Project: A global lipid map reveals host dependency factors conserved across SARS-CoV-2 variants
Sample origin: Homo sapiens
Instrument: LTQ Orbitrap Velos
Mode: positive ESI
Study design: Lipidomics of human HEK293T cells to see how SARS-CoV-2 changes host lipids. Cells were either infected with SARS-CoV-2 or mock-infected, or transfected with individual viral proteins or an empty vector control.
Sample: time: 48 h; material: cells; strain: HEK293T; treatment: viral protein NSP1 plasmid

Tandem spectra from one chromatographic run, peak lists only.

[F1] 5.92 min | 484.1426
167.962 (316), 224.107 (61), 255.042 (44), 272.011 (186), 287.130 (69), 301.158 (162), 302.138 (999), 333.093 (166), 380.037 (64), 436.170 (382), 466.188 (59)

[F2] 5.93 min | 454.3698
102.123 (999), 160.185 (48), 256.952 (48), 413.291 (92), 436.427 (149), 437.415 (307)

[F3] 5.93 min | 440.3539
117.145 (79), 146.099 (86), 201.210 (40), 217.227 (42), 224.904 (58), 226.212 (45), 240.161 (86), 246.928 (42), 283.172 (58), 306.753 (93), 328.226 (154), 334.200 (80), 340.202 (130), 346.179 (88), 349.265 (82), 377.300 (62), 380.434 (41), 382.409 (41), 395.291 (71), 399.210 (65), 422.394 (489), 423.441 (999)

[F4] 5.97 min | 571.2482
184.065 (92), 199.108 (76), 207.002 (50), 209.178 (102), 225.066 (100), 272.303 (64), 273.257 (50), 275.216 (71), 281.155 (82), 300.917 (476), 324.983 (63), 353.304 (53), 360.222 (54), 360.965 (326), 363.137 (42), 369.427 (66), 413.298 (43), 442.676 (68), 458.947 (238), 461.212 (43), 470.978 (117), 473.081 (44), 478.447 (64), 482.767 (60), 484.089 (999), 489.088 (89), 491.242 (161), 495.986 (118), 500.138 (47), 511.218 (101), 513.213 (64), 525.470 (52), 529.944 (81), 552.746 (73), 553.503 (534), 554.453 (614)

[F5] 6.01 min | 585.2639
131.098 (65), 133.133 (70), 157.142 (124), 273.073 (201), 275.088 (121), 311.135 (62), 313.275 (88), 331.319 (65), 353.128 (101), 356.972 (113), 381.376 (103), 392.249 (71), 445.543 (116), 447.422 (111), 452.342 (78), 469.277 (64), 479.402 (97), 482.977 (63), 484.209 (999), 485.521 (84), 486.291 (94), 503.236 (71), 506.292 (135), 509.659 (69), 512.409 (113), 515.409 (77), 522.602 (126), 527.299 (120), 535.962 (61), 547.354 (107), 550.588 (85), 554.838 (122), 567.102 (170), 567.714 (211), 568.501 (324), 576.397 (63)

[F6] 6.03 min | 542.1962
128.885 (59), 152.166 (47), 184.059 (467), 299.174 (67), 300.259 (98), 368.195 (82), 371.184 (44), 375.266 (63), 381.431 (97), 384.278 (186), 391.438 (88), 400.126 (74), 415.731 (89), 421.759 (87), 435.427 (123), 444.347 (63), 448.128 (75), 452.912 (70), 457.021 (53), 467.271 (46), 469.025 (115), 473.319 (45), 474.368 (64), 481.303 (52), 482.654 (174), 484.087 (999), 497.374 (74), 500.197 (43), 501.231 (68), 516.190 (103), 524.218 (792), 525.384 (586)

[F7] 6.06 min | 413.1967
117.154 (58), 129.001 (105), 177.966 (73), 185.186 (52), 202.970 (284), 220.795 (86), 233.072 (49), 263.175 (66), 269.254 (121), 283.149 (115), 293.356 (155), 310.341 (77), 312.224 (69), 313.186 (182), 317.312 (43), 337.365 (98), 350.186 (51), 352.435 (81), 353.304 (654), 355.263 (678), 367.376 (94), 372.308 (500), 395.229 (999), 396.298 (280)

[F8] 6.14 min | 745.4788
331.904 (52), 333.228 (58), 353.335 (50), 357.310 (50), 383.452 (135), 385.252 (134), 407.175 (58), 413.327 (68), 415.153 (106), 427.343 (44), 473.184 (131), 474.133 (178), 475.112 (999), 477.079 (57), 489.162 (360), 492.247 (62), 493.400 (78), 495.399 (80), 534.437 (323), 535.190 (349), 538.688 (82), 540.001 (48), 557.382 (73), 566.795 (58), 568.452 (51), 585.409 (45), 587.528 (48), 613.549 (96), 668.431 (58), 685.502 (686), 686.512 (630), 687.434 (436), 713.461 (103), 727.586 (80), 733.481 (55), 745.469 (156)

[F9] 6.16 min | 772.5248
383.291 (44), 457.272 (73), 567.314 (43), 610.773 (50), 635.532 (43), 647.424 (42), 649.618 (66), 660.060 (47), 667.496 (217), 673.248 (277), 685.350 (999), 686.984 (66), 704.532 (59), 713.218 (68), 714.247 (144), 754.982 (99)

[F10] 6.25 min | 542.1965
184.021 (118), 214.110 (77), 251.022 (68), 283.306 (73), 301.283 (90), 313.182 (83), 331.076 (123), 350.380 (71), 351.177 (88), 365.422 (103), 370.682 (88), 379.286 (75), 398.100 (85), 405.371 (77), 408.214 (76), 419.192 (119), 427.312 (85), 431.453 (96), 434.272 (71), 449.159 (84), 450.359 (67), 452.449 (67), 454.275 (69), 455.154 (81), 461.358 (88), 483.216 (187), 484.261 (738), 491.263 (72), 495.578 (93), 500.374 (305), 506.473 (68), 510.382 (91), 523.895 (999), 524.519 (973), 525.300 (630), 531.224 (199)

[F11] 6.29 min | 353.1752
142.853 (999), 183.057 (226), 233.269 (50), 251.224 (70), 261.251 (77), 279.212 (260), 292.287 (59), 335.214 (233)

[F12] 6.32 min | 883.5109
216.954 (74), 385.336 (41), 455.260 (52), 463.150 (87), 499.354 (218), 504.325 (50), 505.462 (45), 581.280 (137), 583.426 (62), 593.092 (96), 597.437 (53), 619.254 (86), 633.440 (57), 646.403 (98), 653.300 (103), 679.539 (66), 693.767 (53), 697.345 (57), 703.376 (95), 725.911 (86), 741.251 (71), 749.340 (145), 759.013 (54), 764.359 (49), 772.326 (58), 797.521 (52), 807.602 (97), 809.435 (57), 817.008 (63), 823.606 (64), 825.418 (999), 826.122 (55), 839.592 (42), 863.761 (72), 865.643 (278), 868.693 (41)
